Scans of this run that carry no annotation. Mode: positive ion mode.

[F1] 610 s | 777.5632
110.134   8
147.001   9
249.082   8
265.964   7
301.121   7
386.237   8
447.920   8
495.322   7
496.398   7
560.863   8
584.276   7
603.247   7
641.859   7
695.314   7
760.349   8
774.883   9
775.540   7
777.572   100

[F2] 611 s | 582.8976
175.146   9
226.950   17
272.265   9
276.799   9
336.788   13
358.884   11
444.850   10
554.827   10
570.770   9
571.417   9
572.412   10
579.495   33
579.548   11
579.811   11
580.448   10
580.490   9
581.374   10
582.905   100

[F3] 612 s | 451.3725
251.001   5
289.179   5
308.301   5
335.325   4
350.276   4
354.828   5
369.147   6
395.222   5
409.066   5
413.267   11
425.744   6
433.810   6
447.141   4
448.457   4
449.284   4
449.327   4
449.413   4
451.376   100

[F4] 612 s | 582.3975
71.084   6
156.983   6
177.119   6
226.944   6
249.129   8
250.850   5
298.017   6
378.900   8
446.892   6
451.391   6
512.849   6
548.834   6
579.401   6
579.816   6
579.927   8
580.503   13
580.635   6
582.402   100

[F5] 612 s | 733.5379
134.103   8
145.045   10
240.094   9
276.204   8
345.954   8
362.926   8
465.236   8
479.287   7
495.574   9
535.714   8
572.822   7
668.443   7
702.343   8
704.364   8
711.359   8
716.818   9
719.850   8
733.541   100

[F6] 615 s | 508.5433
102.089   7
158.964   7
184.980   6
226.948   6
230.104   6
270.321   10
274.288   7
288.911   6
340.358   13
346.784   6
371.165   6
373.219   7
413.295   7
439.160   10
442.307   6
505.323   6
505.355   11
508.546   100

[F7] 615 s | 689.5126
110.063   8
147.991   8
156.104   7
200.939   7
209.085   9
226.950   8
237.112   9
244.094   8
263.197   7
318.113   7
410.246   7
421.884   8
559.746   7
619.455   7
645.327   7
675.337   7
686.437   7
689.516   100

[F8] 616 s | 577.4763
129.069   3
173.159   5
323.177   3
330.231   3
330.932   3
366.068   3
407.265   3
429.282   3
430.144   3
442.285   3
465.785   3
489.553   3
516.443   3
540.344   3
574.401   8
574.484   3
575.409   5
577.479   100

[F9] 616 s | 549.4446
143.077   6
147.070   7
171.116   9
271.130   6
278.248   7
344.217   6
345.151   6
417.241   6
430.913   7
479.862   7
506.366   9
508.581   6
512.308   6
528.012   7
547.338   6
547.502   16
547.836   7
549.444   100

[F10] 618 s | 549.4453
135.047   4
149.100   4
280.900   4
283.930   3
360.310   4
447.379   10
477.780   4
509.317   4
511.502   5
528.501   4
534.546   4
534.710   4
546.362   6
546.544   4
547.354   5
547.508   9
547.854   4
549.448   100

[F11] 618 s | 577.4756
115.109   6
135.059   7
135.075   7
174.067   7
195.117   8
218.922   6
299.203   9
306.898   12
308.885   7
350.350   6
376.884   6
444.833   6
498.910   7
512.078   6
542.478   9
574.670   7
575.417   18
577.479   100

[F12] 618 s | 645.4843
142.053   8
166.092   9
173.095   7
178.116   8
184.896   8
244.136   13
321.873   9
371.159   10
442.867   12
443.885   9
509.299   9
514.450   7
579.507   8
628.301   28
630.293   17
633.776   8
642.935   11
645.488   100

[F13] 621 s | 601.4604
133.088   5
158.959   4
205.201   4
226.948   11
362.927   7
393.250   4
416.883   6
430.915   9
465.224   5
492.212   4
524.743   4
531.576   4
549.257   4
566.894   6
567.887   4
580.726   6
598.389   4
601.464   100

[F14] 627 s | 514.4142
136.152   26
158.963   46
175.953   22
177.103   22
199.118   26
226.951   26
242.917   22
252.874   26
273.100   23
306.901   23
310.892   24
322.859   28
361.149   26
379.919   36
470.344   22
495.702   22
512.323   27
514.413   100

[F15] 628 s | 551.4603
135.056   2
201.176   2
226.957   3
238.152   2
283.880   2
318.866   2
403.087   2
412.858   2
481.261   3
488.335   3
502.473   2
527.999   2
529.001   3
538.001   3
547.510   3
548.510   6
549.442   10
551.464   100

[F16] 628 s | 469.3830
179.108   5
242.283   4
251.768   4
336.941   3
400.803   3
402.244   3
404.951   3
424.451   4
428.878   5
466.322   4
466.532   28
466.818   4
467.318   4
467.384   3
467.532   32
469.387   100

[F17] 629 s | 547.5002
189.090   19
242.926   18
252.871   18
254.139   21
264.273   18
301.255   19
416.941   18
460.350   16
477.076   18
481.256   21
482.271   17
509.326   23
523.167   25
526.345   20
528.003   24
544.553   18
545.409   27
547.507   100

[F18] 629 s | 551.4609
115.969   2
226.955   2
230.038   2
272.137   2
277.790   2
442.390   2
461.397   2
481.269   4
508.332   4
508.547   2
509.324   2
527.007   2
529.491   2
531.255   2
541.265   2
548.510   7
549.449   10
551.463   100

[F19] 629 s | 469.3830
192.063   15
208.203   4
303.866   5
311.117   4
322.134   4
388.097   4
418.726   4
466.322   7
466.395   5
466.537   28
466.814   4
467.364   5
467.536   29
469.384   100

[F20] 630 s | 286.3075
107.964   6
155.140   8
156.104   6
169.133   6
184.212   7
192.877   9
233.090   6
245.882   8
268.313   8
284.293   57
286.309   100

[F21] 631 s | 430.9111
85.025   5
141.922   7
158.963   28
159.968   8
226.950   100
228.951   9
244.234   5
263.151   6
270.878   5
294.934   8
317.134   5
320.854   6
398.739   6
428.227   6
428.308   6
429.170   11
429.261   7
429.310   18

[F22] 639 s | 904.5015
226.950   4
498.900   2
634.873   2
651.272   2
652.271   1
704.414   1
748.432   1
749.438   1
770.848   1
807.448   1
833.482   1
860.474   2
861.476   2
886.489   2
887.496   1
888.486   1
888.505   1
904.506   100

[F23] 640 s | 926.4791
226.954   14
231.089   8
317.106   9
339.125   8
439.882   8
545.967   8
552.981   8
592.807   10
677.777   9
790.763   9
866.496   9
882.477   16
922.010   100
922.462   13
923.008   59
923.488   10
924.011   16
924.464   10

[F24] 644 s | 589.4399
156.080   4
184.890   5
226.953   4
256.966   3
276.160   3
304.268   4
320.864   3
329.208   3
362.925   3
388.846   3
438.255   3
477.015   4
516.533   4
524.825   4
554.374   4
587.329   4
587.409   4
589.442   100

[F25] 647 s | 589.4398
144.079   7
182.897   9
186.083   7
226.946   13
252.880   12
313.336   8
385.908   9
388.850   13
405.335   7
430.764   7
459.232   9
553.374   9
553.894   7
555.872   8
557.309   9
585.749   8
587.541   9
589.442   100

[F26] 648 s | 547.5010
158.956   6
184.893   6
214.154   6
226.950   12
272.193   7
301.217   6
345.207   6
430.922   10
462.428   6
481.278   8
536.995   6
544.397   7
545.249   10
545.364   14
545.427   10
545.494   15
545.576   12
547.504   100

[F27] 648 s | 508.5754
172.112   6
226.951   19
228.028   6
242.281   6
252.878   7
256.261   6
256.295   6
258.865   8
271.329   7
306.891   7
371.160   9
373.246   7
441.300   13
459.475   6
505.420   21
506.415   8
506.559   11
508.582   100

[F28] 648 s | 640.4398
203.035   8
311.299   8
356.283   7
365.097   7
404.934   7
430.925   8
488.853   7
501.029   9
507.984   7
569.306   10
575.004   7
607.290   7
610.502   8
621.482   7
637.384   7
637.585   7
638.497   21
640.444   100

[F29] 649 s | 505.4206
184.889   14
225.914   12
226.953   15
233.114   17
242.272   16
243.119   15
263.129   17
265.063   14
275.057   13
371.164   16
388.843   23
394.704   15
402.284   13
413.004   14
464.690   13
469.296   12
503.319   15
505.419   100

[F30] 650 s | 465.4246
124.114   2
127.150   2
158.964   4
226.948   10
240.269   2
264.933   2
284.803   3
329.243   3
359.208   2
401.263   2
410.206   2
454.718   2
461.183   2
463.265   4
463.310   3
463.479   2
463.774   4
465.428   100

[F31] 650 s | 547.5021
226.954   6
275.090   5
322.963   5
377.151   5
448.864   5
471.969   6
472.276   7
482.258   5
492.194   6
527.889   6
529.408   5
531.437   5
538.851   6
544.433   6
545.355   12
545.406   8
545.499   14
547.503   100

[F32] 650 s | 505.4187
146.056   8
217.191   6
225.185   7
228.037   8
256.261   12
256.301   7
270.308   7
284.290   7
306.902   7
321.883   9
341.192   9
346.361   7
371.155   7
394.969   10
439.878   8
441.292   10
502.540   7
505.420   100

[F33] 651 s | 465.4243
111.046   2
149.022   2
150.125   2
158.964   4
197.199   2
226.950   6
227.956   2
331.933   2
374.901   2
387.466   3
442.139   2
444.330   2
462.507   3
462.788   2
463.293   4
463.350   3
463.770   3
465.428   100

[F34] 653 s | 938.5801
158.964   16
226.949   36
293.282   17
326.192   14
362.926   29
376.323   39
430.909   27
522.591   40
523.598   47
547.511   14
634.877   25
635.899   13
906.520   13
923.556   16
927.444   17
934.385   16
936.590   13
938.583   100

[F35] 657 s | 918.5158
135.126   3
226.955   8
262.893   3
266.084   3
430.915   5
438.501   8
439.509   5
494.574   4
578.752   3
789.994   7
822.488   3
874.502   4
875.486   7
876.494   3
887.500   3
900.505   5
915.475   4
918.521   100

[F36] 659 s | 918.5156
226.951   4
227.953   5
362.923   8
430.913   10
438.502   9
439.505   7
507.437   5
582.877   4
636.265   4
638.282   4
665.281   5
790.000   5
874.495   4
875.509   7
900.519   6
902.465   5
916.528   8
918.520   100

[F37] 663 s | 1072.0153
113.955   4
200.948   5
206.175   4
226.951   14
247.858   5
362.926   9
430.907   10
545.489   10
547.505   100
548.507   42
549.509   11
634.314   4
732.297   4
735.321   4
813.302   4
930.088   4
976.575   4
1068.490   4

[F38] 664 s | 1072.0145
69.889   4
226.952   10
295.145   5
362.932   11
379.912   5
387.192   5
430.912   6
523.358   4
533.409   5
545.488   17
547.504   100
548.510   48
549.510   8
566.897   4
666.407   8
781.557   5
864.756   5
1026.879   4

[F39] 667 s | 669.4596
143.070   11
158.962   15
226.949   77
311.293   10
341.104   10
362.925   13
406.662   11
430.915   9
455.215   14
520.049   10
527.176   10
604.565   32
631.466   18
665.408   10
666.992   18
667.400   24
667.445   18
669.465   100

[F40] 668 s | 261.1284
135.084   6
144.107   8
174.898   7
180.977   7
187.212   8
191.013   7
248.134   10
254.980   9
258.273   6
259.080   6
259.118   9
259.152   7
259.269   7
261.130   100

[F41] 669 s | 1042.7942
137.153   10
208.105   9
226.951   37
294.931   11
362.922   12
418.107   9
430.913   14
494.568   8
521.452   100
522.455   18
545.482   17
547.519   12
714.797   10
770.853   12
780.355   9
873.027   10
906.825   15
1004.231   9

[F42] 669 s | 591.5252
124.088   4
156.069   4
252.871   9
253.042   4
350.339   5
388.835   5
403.346   5
466.545   5
519.581   4
521.451   100
522.455   46
525.322   5
534.595   5
539.604   6
556.504   5
589.393   13
589.438   9
589.542   5

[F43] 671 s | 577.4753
296.100   3
312.305   3
355.788   3
373.154   3
458.333   3
475.403   3
476.411   4
489.430   3
492.405   3
519.478   3
535.443   3
551.658   3
573.655   3
573.843   3
574.394   3
575.400   7
575.548   4
577.480   100

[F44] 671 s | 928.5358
158.965   8
198.972   6
225.236   6
226.952   32
422.208   7
430.912   19
537.234   6
539.258   7
603.770   7
791.581   7
843.489   15
844.481   10
845.473   10
925.576   8
925.639   9
926.476   8
926.598   6
928.542   100

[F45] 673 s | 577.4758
158.971   6
175.083   5
226.951   4
242.288   6
270.976   7
296.327   5
298.309   4
338.334   5
492.403   5
492.554   5
507.123   5
510.538   5
520.350   5
540.853   5
575.375   9
575.475   4
575.549   5
577.478   100

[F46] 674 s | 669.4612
146.984   5
158.960   7
173.155   4
226.882   4
226.950   19
243.159   4
362.923   5
430.904   6
518.376   4
587.388   4
604.563   6
605.561   6
640.434   4
653.783   4
666.624   5
667.411   5
667.476   5
669.463   100

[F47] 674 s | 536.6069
202.103   11
262.255   11
265.955   9
305.794   9
336.929   10
401.004   9
436.279   12
438.510   9
454.986   11
492.539   10
495.343   9
518.566   13
520.485   10
520.571   18
533.399   15
533.452   9
534.451   16
536.608   100

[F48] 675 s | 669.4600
158.962   3
221.148   3
226.950   9
311.297   5
362.925   8
430.914   8
440.166   3
498.901   3
604.560   4
605.558   5
606.232   3
655.198   4
662.160   3
666.731   3
667.393   5
667.517   3
667.555   5
669.464   100

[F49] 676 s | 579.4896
158.966   9
183.136   9
193.087   9
226.953   17
283.315   9
284.259   15
308.885   8
310.907   9
331.017   10
340.317   25
341.327   14
382.325   8
489.434   9
490.444   9
576.386   14
576.526   9
577.480   100
579.489   55

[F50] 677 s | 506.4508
54.006   11
184.886   11
185.886   11
288.915   11
306.891   11
351.805   10
424.496   9
437.161   10
437.239   13
438.160   11
438.228   10
445.325   9
487.324   10
503.386   9
504.315   19
504.550   18
504.817   10
506.452   100

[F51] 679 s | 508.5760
210.123   10
226.951   14
230.110   8
254.282   9
277.280   8
283.176   12
347.229   8
375.939   8
402.963   8
439.145   14
469.318   14
475.322   8
498.911   8
505.342   9
505.429   9
506.448   11
506.528   9
508.582   100

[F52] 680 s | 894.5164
158.972   9
226.951   34
235.958   9
292.972   8
362.927   11
498.898   11
633.452   9
761.425   10
791.464   14
809.458   13
810.465   14
845.083   10
859.539   10
877.839   9
890.472   10
892.580   9
892.654   9
894.521   100

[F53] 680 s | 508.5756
151.195   6
222.907   6
226.948   12
242.921   7
262.255   6
325.895   8
371.154   7
376.039   6
400.825   7
439.163   7
490.453   12
493.777   7
505.301   7
505.422   10
506.422   6
506.453   11
506.548   8
508.580   100

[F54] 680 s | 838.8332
158.962   16
226.951   100
228.964   11
292.961   13
334.142   10
362.929   25
363.867   12
430.913   19
450.371   10
451.952   11
453.777   11
490.880   10
498.896   15
566.888   12
634.877   20
702.869   19
770.849   15
825.514   10

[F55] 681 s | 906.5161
226.949   9
242.922   2
326.879   2
362.927   2
430.914   2
432.922   3
566.889   2
634.879   2
702.875   2
750.452   3
770.848   3
862.491   2
863.494   4
888.498   2
889.505   2
891.511   2
904.506   3
906.521   100

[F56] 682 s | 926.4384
226.950   27
362.922   27
430.918   16
613.244   13
629.213   13
646.262   16
695.445   14
919.967   12
922.008   100
922.527   24
923.005   80
923.501   16
923.557   20
924.013   16
924.508   17
924.582   34
924.712   13
926.432   30

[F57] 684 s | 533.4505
158.969   1
226.952   3
259.118   1
259.173   1
263.129   1
263.943   1
284.295   1
294.950   1
304.219   1
363.775   1
463.288   1
469.280   1
471.801   1
530.449   2
530.536   3
531.383   3
531.540   2
533.453   100

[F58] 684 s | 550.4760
215.122   9
235.124   7
256.261   8
262.238   6
282.313   9
320.332   9
431.727   7
519.329   10
528.296   8
533.502   7
547.333   7
547.504   55
547.668   7
547.906   10
548.333   8
548.508   57
548.576   11
550.475   100

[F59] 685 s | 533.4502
158.964   2
226.954   13
254.237   2
294.943   2
320.864   2
326.901   2
455.318   2
463.399   2
512.015   2
512.484   3
530.512   3
531.347   2
531.389   3
531.429   4
531.508   2
531.581   2
531.754   2
533.453   100

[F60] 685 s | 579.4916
122.133   2
155.969   2
226.955   3
252.886   3
282.318   2
285.303   2
340.322   5
359.215   2
362.946   3
422.289   3
492.567   4
498.895   2
541.431   3
547.962   2
576.375   2
577.379   3
577.479   13
579.493   100

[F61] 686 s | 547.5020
133.070   8
226.948   7
256.967   7
329.862   7
330.665   8
346.321   7
364.159   7
415.763   7
479.081   7
481.268   8
481.458   8
503.241   8
513.282   7
544.550   12
544.840   8
545.376   18
545.487   16
547.505   100

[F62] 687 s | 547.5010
129.067   6
129.878   7
243.951   8
269.298   6
298.313   7
401.211   6
454.935   8
465.244   6
489.906   9
501.511   6
511.315   7
544.539   16
544.614   6
545.334   11
545.374   15
545.411   9
545.486   17
547.504   100

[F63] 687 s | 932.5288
158.966   9
164.912   8
218.925   10
226.950   25
360.167   8
388.843   10
389.856   13
401.159   9
452.520   10
495.450   12
503.243   14
525.300   9
654.806   9
716.507   10
865.612   8
888.954   9
929.537   10
932.539   100

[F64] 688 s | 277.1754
193.079   7
208.082   7
209.045   8
235.106   7
238.051   5
246.186   7
259.125   8
265.095   7
275.028   7
275.113   24
275.157   7
275.239   9
277.177   100

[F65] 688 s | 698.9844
142.953   12
158.967   11
201.063   11
226.951   100
227.965   12
265.965   11
311.301   19
363.931   12
430.914   60
460.406   12
498.898   16
566.886   27
611.915   12
632.473   16
634.877   14
642.490   11
697.426   10
698.982   52

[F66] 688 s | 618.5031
158.961   9
161.094   5
205.051   6
216.925   6
226.938   6
294.951   6
443.312   5
468.556   8
480.120   6
550.482   10
577.275   7
582.498   5
584.402   6
594.054   8
616.428   7
616.492   11
616.567   29
618.506   100

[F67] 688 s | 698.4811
158.963   13
208.979   8
226.952   28
299.922   8
301.218   8
331.227   8
362.925   15
363.932   11
430.916   45
498.908   10
530.848   9
566.895   21
631.490   11
634.870   8
669.463   8
696.579   9
696.631   10
698.485   100

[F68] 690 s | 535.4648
242.288   8
266.965   8
283.324   7
284.303   9
363.339   7
401.942   7
417.339   7
428.450   9
447.765   7
452.544   8
454.430   8
465.416   7
492.553   11
532.364   11
532.555   14
532.849   13
533.453   45
535.470   100

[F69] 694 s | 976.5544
226.952   46
227.952   12
294.937   13
362.923   13
377.329   7
430.920   14
444.268   7
494.572   8
495.573   18
498.909   8
534.444   7
566.891   8
702.862   11
891.504   9
893.516   10
894.501   15
974.542   8
976.557   100

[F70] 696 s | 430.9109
90.978   10
121.100   7
133.095   7
144.074   7
157.082   7
158.966   21
167.069   7
184.892   9
201.007   8
226.951   100
311.291   10
320.849   7
362.924   7
371.169   7
373.350   7
401.263   8
428.450   7
429.276   12

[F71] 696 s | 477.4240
200.198   6
200.953   6
217.100   6
228.236   18
256.259   14
263.126   7
270.972   6
272.978   6
334.138   6
371.161   6
411.005   6
431.359   8
432.348   6
462.505   7
474.319   6
475.326   9
475.494   7
477.425   100

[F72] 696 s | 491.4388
142.937   15
184.207   17
187.036   19
191.063   13
226.953   26
263.135   18
354.996   15
366.906   16
373.192   16
430.343   14
448.759   15
453.339   49
488.326   25
488.845   14
489.313   14
489.450   25
489.805   16
491.443   100

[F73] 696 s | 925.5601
160.024   7
174.060   8
211.128   7
226.953   15
282.306   6
412.354   9
430.914   12
494.559   8
509.340   9
533.450   6
627.221   6
789.994   9
907.559   9
921.866   8
922.010   100
923.017   30
923.525   7
924.029   8

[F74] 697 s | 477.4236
123.079   8
134.996   8
173.119   9
215.257   8
228.233   24
256.257   22
270.984   7
275.117   7
355.984   8
401.375   13
431.348   8
432.346   8
444.083   9
459.267   7
475.277   8
475.318   20
475.420   10
477.428   100

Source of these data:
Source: Cyanobacteria
Mass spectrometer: maXis
Preparation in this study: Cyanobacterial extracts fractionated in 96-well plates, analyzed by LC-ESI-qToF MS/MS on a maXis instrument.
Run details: method: LC-ESI-qToF MS/MS, maXis
Project: Cyanobacteria
Accession: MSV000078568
